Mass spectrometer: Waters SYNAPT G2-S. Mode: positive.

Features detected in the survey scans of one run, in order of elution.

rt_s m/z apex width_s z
1106 695.535 7.5e2 8 -
1108 305.303 7.6e2 7 -
1108 612.174 7.8e2 7 -
1108 661.531 7.6e2 2 -
1108 787.679 6.5e2 7 -
1109 717.526 6.6e2 4 -
1109 656.573 1.0e3 10 -
1109 413.265 9.1e2 7 -
1109 540.445 8.7e2 5 -
1109 700.518 7.0e2 6 -
1109 284.297 6.8e2 6 -
1111 787.656 7.7e2 6 -
1111 455.311 6.1e2 9 -
1111 814.673 6.1e2 5 -
1112 703.551 6.1e2 7 -
1114 452.395 7.4e2 4 -
1114 435.367 9.7e2 5 -
1115 366.408 1.1e3 5 -
1115 301.281 1.1e3 4 -
1115 656.489 7.9e2 12 -
1115 247.242 6.5e2 8 -
1115 673.550 6.5e2 4 -
1115 341.304 6.3e2 5 -
1117 450.792 6.5e2 32 -
1117 283.263 1.2e3 19 -
1117 265.252 6.3e2 7 -
1118 337.272 8.5e2 4 -
1118 455.307 6.9e2 3 -
1118 272.258 6.5e2 6 -
1118 347.315 6.1e2 6 -
1118 249.184 6.0e2 7 -
1119 815.685 1.1e3 6 -
1120 656.496 6.2e2 8 -
1120 605.548 6.0e2 21 -
1120 717.518 1.2e3 28 -
1120 449.370 8.3e2 5 1
1120 459.478 1.2e3 3 -
1120 657.582 8.0e2 11 -
1120 279.093 6.6e2 13 -
1120 712.510 9.5e2 4 1
